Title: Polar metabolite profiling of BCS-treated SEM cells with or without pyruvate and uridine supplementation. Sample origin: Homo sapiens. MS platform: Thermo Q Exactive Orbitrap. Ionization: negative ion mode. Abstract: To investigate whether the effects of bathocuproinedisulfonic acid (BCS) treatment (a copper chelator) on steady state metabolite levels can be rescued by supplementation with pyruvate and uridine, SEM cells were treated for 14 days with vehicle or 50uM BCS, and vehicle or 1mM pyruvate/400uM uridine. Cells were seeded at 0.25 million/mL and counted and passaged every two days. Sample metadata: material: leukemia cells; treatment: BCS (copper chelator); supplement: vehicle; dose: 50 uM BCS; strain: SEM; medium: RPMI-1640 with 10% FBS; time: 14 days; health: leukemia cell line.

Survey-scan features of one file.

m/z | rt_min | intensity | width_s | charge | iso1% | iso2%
528.273 | 1.94 | 2.1e5 | 7 | - | - | -
469.365 | 1.94 | 1.1e5 | 6 | - | - | -
258.007 | 1.95 | 1.0e6 | 6 | - | - | -
185.155 | 1.95 | 7.9e5 | 10 | - | - | -
848.608 | 1.95 | 7.4e5 | 34 | - | - | -
349.977 | 1.95 | 6.8e5 | 11 | - | - | -
269.139 | 1.95 | 4.6e5 | 10 | - | - | -
233.155 | 1.95 | 4.3e5 | 15 | - | - | -
503.972 | 1.95 | 4.3e5 | 7 | - | - | -
280.077 | 1.95 | 4.2e5 | 7 | - | - | -
205.160 | 1.95 | 4.1e5 | 15 | - | - | -
458.970 | 1.95 | 4.1e5 | 9 | 1 | 32 | -
193.008 | 1.95 | 4.1e5 | 13 | - | - | -
551.957 | 1.95 | 3.9e5 | 9 | 1 | 18 | -
210.041 | 1.95 | 3.6e5 | 16 | - | - | -
794.555 | 1.95 | 3.6e5 | 16 | - | - | -
639.901 | 1.95 | 3.6e5 | 9 | 1 | 29 | -
216.124 | 1.95 | 3.5e5 | 7 | - | - | -
616.473 | 1.95 | 2.8e5 | 12 | 1 | 36 | -
499.099 | 1.95 | 2.7e5 | 9 | - | - | -
457.975 | 1.95 | 2.6e5 | 7 | - | - | -
575.995 | 1.95 | 2.5e5 | 7 | - | - | -
872.603 | 1.95 | 2.1e5 | 12 | - | - | -
267.160 | 1.95 | 2.0e5 | 6 | - | - | -
227.165 | 1.95 | 1.8e5 | 6 | - | - | -
505.970 | 1.95 | 1.5e5 | 7 | - | - | -
181.992 | 1.95 | 1.4e5 | 13 | - | - | -
673.485 | 1.95 | 1.4e5 | 4 | 1 | 59 | -
356.118 | 1.95 | 1.4e5 | 7 | - | - | -
307.155 | 1.95 | 1.2e5 | 6 | - | - | -
255.160 | 1.95 | 1.1e5 | 7 | - | - | -
823.588 | 1.95 | 1.1e5 | 13 | - | - | -
240.033 | 1.95 | 1.1e5 | 7 | - | - | -
303.233 | 1.95 | 1.0e5 | 3 | - | - | -
285.207 | 1.95 | 8.9e4 | 9 | - | - | -
378.023 | 1.95 | 7.6e4 | 4 | - | - | -
257.239 | 1.95 | 6.9e4 | 3 | - | - | -
269.175 | 1.95 | 6.3e4 | 6 | - | - | -
281.176 | 1.95 | 6.3e4 | 7 | - | - | -
581.934 | 1.95 | 6.1e4 | 4 | - | - | -
251.483 | 1.97 | 4.2e5 | 8 | 2 | 33 | -
860.616 | 1.97 | 3.9e5 | 13 | 1 | 70 | -
211.134 | 1.97 | 2.1e5 | 10 | - | - | -
761.551 | 1.97 | 1.6e5 | 10 | - | - | -
717.530 | 1.97 | 1.0e5 | 19 | - | - | -
826.564 | 1.97 | 8.2e4 | 7 | - | - | -
361.051 | 1.97 | 7.6e4 | 4 | - | - | -
299.259 | 1.97 | 7.3e4 | 4 | - | - | -
253.144 | 1.99 | 2.7e5 | 7 | - | - | -
515.990 | 1.99 | 1.6e5 | 7 | - | - | -
235.134 | 1.99 | 8.2e4 | 9 | - | - | -
579.937 | 1.99 | 7.4e4 | 7 | - | - | -
332.984 | 2.00 | 3.5e5 | 9 | 1 | 17 | -
213.150 | 2.00 | 2.2e5 | 10 | - | - | -
209.155 | 2.00 | 1.5e5 | 7 | - | - | -
778.581 | 2.00 | 8.9e4 | 24 | - | - | -
791.596 | 2.00 | 7.3e4 | 7 | - | - | -
294.135 | 2.00 | 6.8e4 | 6 | - | - | -
376.991 | 2.00 | 6.7e4 | 6 | - | - | -
873.608 | 2.00 | 6.3e4 | 10 | - | - | -
970.725 | 2.00 | 6.1e4 | 12 | - | - | -
376.973 | 2.02 | 2.8e5 | 8 | 1 | 18 | -
500.277 | 2.02 | 2.1e5 | 7 | 1 | 23 | -
477.080 | 2.02 | 8.6e4 | 9 | - | - | -
307.213 | 2.02 | 6.6e4 | 10 | - | - | -
346.050 | 2.02 | 1.1e6 | 7 | 1 | 14 | -
302.060 | 2.02 | 5.4e5 | 15 | 1 | 13 | -
226.181 | 2.02 | 3.7e5 | 10 | - | - | -
209.095 | 2.02 | 3.0e5 | 6 | - | - | -
262.064 | 2.02 | 2.7e5 | 7 | 1 | 20 | 35
480.309 | 2.02 | 1.8e5 | 9 | 1 | 27 | -
138.002 | 2.02 | 1.7e5 | 9 | - | - | -
485.084 | 2.02 | 1.2e5 | 8 | - | - | -
306.994 | 2.02 | 1.1e5 | 6 | - | - | -
215.129 | 2.02 | 1.0e5 | 13 | - | - | -
395.020 | 2.02 | 7.9e4 | 7 | - | - | -
288.994 | 2.02 | 6.6e4 | 6 | - | - | -
738.510 | 2.02 | 6.4e4 | 9 | - | - | -
239.165 | 2.02 | 5.9e4 | 7 | - | - | -
354.962 | 2.04 | 5.6e5 | 9 | 1 | 17 | 34
478.293 | 2.04 | 7.1e4 | 9 | - | - | -
270.207 | 2.05 | 7.3e5 | 7 | 1 | 18 | -
744.557 | 2.05 | 5.8e5 | 38 | - | - | -
221.082 | 2.05 | 2.9e5 | 7 | - | - | -
153.092 | 2.05 | 1.4e5 | 12 | - | - | -
591.944 | 2.05 | 1.4e5 | 9 | 1 | 28 | 15
155.108 | 2.05 | 1.3e5 | 24 | - | - | -
240.160 | 2.05 | 1.2e5 | 6 | - | - | -
437.267 | 2.05 | 1.1e5 | 8 | - | - | -
481.246 | 2.05 | 9.3e4 | 7 | - | - | -
96.977 | 2.05 | 7.8e4 | 21 | - | - | -
435.252 | 2.05 | 6.7e4 | 9 | - | - | -
229.181 | 2.05 | 6.2e4 | 7 | - | - | -
498.289 | 2.07 | 5.1e5 | 8 | 1 | 31 | -
584.357 | 2.07 | 4.7e5 | 8 | 1 | 28 | 6
212.012 | 2.07 | 1.1e6 | 7 | 1 | 10 | 33
482.254 | 2.07 | 4.3e5 | 14 | 2 | 58 | -
279.044 | 2.07 | 3.9e5 | 6 | 1 | 15 | -
177.092 | 2.07 | 2.9e5 | 10 | - | - | -
149.009 | 2.07 | 2.6e5 | 9 | - | - | -
166.040 | 2.07 | 2.6e5 | 9 | - | - | -
199.134 | 2.07 | 1.9e5 | 15 | - | - | -
582.342 | 2.07 | 1.8e5 | 9 | 1 | 22 | -
301.011 | 2.07 | 1.3e5 | 7 | - | - | -
149.097 | 2.07 | 1.3e5 | 9 | - | - | -
303.947 | 2.07 | 1.2e5 | 6 | - | - | -
667.191 | 2.07 | 8.4e4 | 4 | - | - | -
287.223 | 2.07 | 7.6e4 | 10 | - | - | -
256.155 | 2.07 | 7.2e4 | 8 | - | - | -
227.092 | 2.07 | 6.8e4 | 21 | - | - | -
279.000 | 2.07 | 6.3e4 | 6 | - | - | -
556.327 | 2.09 | 2.8e5 | 9 | - | - | -
201.113 | 2.10 | 5.0e5 | 9 | - | - | -
318.967 | 2.10 | 2.0e5 | 7 | - | - | -
471.069 | 2.10 | 1.6e5 | 9 | 1 | 27 | -
323.034 | 2.10 | 1.6e5 | 6 | - | - | -
229.959 | 2.10 | 1.5e5 | 13 | - | - | -
163.113 | 2.10 | 1.2e5 | 27 | - | - | -
215.165 | 2.10 | 1.1e5 | 13 | - | - | -
362.957 | 2.10 | 1.1e5 | 8 | 1 | 25 | 12
125.097 | 2.10 | 1.0e5 | 10 | - | - | -
249.170 | 2.10 | 9.7e4 | 10 | - | - | -
169.123 | 2.10 | 9.5e4 | 19 | - | - | -
255.113 | 2.10 | 8.3e4 | 9 | - | - | -
247.054 | 2.10 | 7.3e4 | 6 | - | - | -
409.236 | 2.10 | 7.1e4 | 10 | 1 | 24 | -
167.108 | 2.10 | 6.3e4 | 19 | - | - | -
242.052 | 2.10 | 6.2e4 | 6 | - | - | -
182.988 | 2.10 | 5.9e4 | 15 | - | - | -
344.027 | 2.12 | 3.8e5 | 7 | 1 | 19 | -
463.064 | 2.12 | 7.9e4 | 10 | - | - | -
282.020 | 2.12 | 6.6e4 | 6 | - | - | -
256.192 | 2.12 | 2.6e5 | 6 | 1 | 19 | -
214.018 | 2.12 | 1.9e5 | 9 | - | - | -
170.985 | 2.12 | 1.3e5 | 9 | - | - | -
557.330 | 2.12 | 9.3e4 | 9 | - | - | -
211.098 | 2.12 | 9.3e4 | 10 | - | - | -
263.023 | 2.12 | 6.9e4 | 8 | - | - | -
446.897 | 2.12 | 6.7e4 | 9 | - | - | -
272.050 | 2.14 | 6.8e4 | 9 | - | - | -
121.029 | 2.15 | 6.4e5 | 46 | 1 | 9 | -
272.062 | 2.15 | 2.1e5 | 6 | 1 | 16 | 28
214.181 | 2.15 | 1.9e5 | 9 | - | - | -
378.023 | 2.15 | 1.9e5 | 6 | - | - | -
141.092 | 2.15 | 1.7e5 | 19 | - | - | -
168.984 | 2.15 | 9.3e4 | 6 | - | - | -
873.675 | 2.15 | 8.7e4 | 16 | - | - | -
776.564 | 2.15 | 8.2e4 | 13 | - | - | -
127.004 | 2.15 | 7.8e4 | 16 | - | - | -
131.071 | 2.15 | 7.3e4 | 18 | - | - | -
254.022 | 2.15 | 7.0e4 | 6 | - | - | -
127.113 | 2.15 | 7.0e4 | 6 | - | - | -
149.036 | 2.15 | 6.1e4 | 6 | - | - | -
307.112 | 2.17 | 1.7e5 | 6 | 1 | 20 | -
465.018 | 2.17 | 9.9e4 | 7 | - | - | -
393.981 | 2.17 | 6.9e5 | 7 | 1 | 16 | 8
197.996 | 2.17 | 6.1e5 | 9 | 1 | 8 | 32
224.039 | 2.17 | 2.7e5 | 6 | 1 | 14 | -
185.118 | 2.17 | 2.6e5 | 18 | - | - | -
136.040 | 2.17 | 2.0e5 | 12 | - | - | -
268.028 | 2.17 | 1.3e5 | 6 | - | - | -
154.006 | 2.17 | 1.2e5 | 7 | - | - | -
438.991 | 2.17 | 1.2e5 | 13 | - | - | -
213.023 | 2.17 | 1.1e5 | 6 | - | - | -
255.984 | 2.17 | 1.0e5 | 7 | - | - | -
182.009 | 2.17 | 9.5e4 | 25 | - | - | -
349.991 | 2.17 | 9.2e4 | 7 | - | - | -
139.076 | 2.17 | 6.5e4 | 12 | - | - | -
115.003 | 2.17 | 6.1e4 | 10 | - | - | -
254.052 | 2.17 | 6.1e4 | 6 | - | - | -
285.218 | 2.19 | 1.9e5 | 7 | 1 | 19 | -
289.932 | 2.19 | 8.7e4 | 7 | - | - | -
182.038 | 2.20 | 5.1e5 | 9 | 1 | 10 | 34
187.097 | 2.20 | 2.1e5 | 10 | - | - | -
184.017 | 2.20 | 1.6e5 | 7 | - | - | -
243.174 | 2.20 | 1.3e5 | 6 | - | - | -
517.988 | 2.20 | 1.1e5 | 9 | 1 | 25 | 39
241.192 | 2.20 | 9.2e4 | 6 | - | - | -
413.239 | 2.20 | 8.7e4 | 6 | - | - | -
145.123 | 2.20 | 7.8e4 | 16 | - | - | -
103.040 | 2.20 | 7.2e4 | 13 | - | - | -
201.150 | 2.20 | 6.8e4 | 6 | - | - | -
199.983 | 2.20 | 6.5e4 | 13 | - | - | -
233.039 | 2.20 | 6.5e4 | 9 | - | - | -
197.118 | 2.20 | 6.4e4 | 18 | - | - | -
213.077 | 2.20 | 6.3e4 | 13 | - | - | -
74.025 | 2.20 | 6.0e4 | 9 | - | - | -
264.160 | 2.22 | 1.4e5 | 19 | - | - | -
312.055 | 2.22 | 5.4e5 | 7 | 1 | 15 | -
448.307 | 2.22 | 5.1e5 | 7 | 1 | 31 | 5
295.898 | 2.22 | 4.6e5 | 9 | 1 | 8 | 34
413.063 | 2.22 | 3.5e5 | 7 | 1 | 31 | 10
366.063 | 2.22 | 3.0e5 | 7 | 1 | 22 | -
322.073 | 2.22 | 2.3e5 | 7 | 1 | 19 | -
321.001 | 2.22 | 1.3e5 | 6 | - | - | -
369.213 | 2.22 | 1.1e5 | 6 | - | - | -
268.072 | 2.22 | 9.6e4 | 8 | - | - | -
341.281 | 2.24 | 9.1e4 | 6 | - | - | -
170.028 | 2.25 | 3.1e5 | 10 | - | - | -
268.064 | 2.25 | 2.3e5 | 6 | 1 | 17 | -
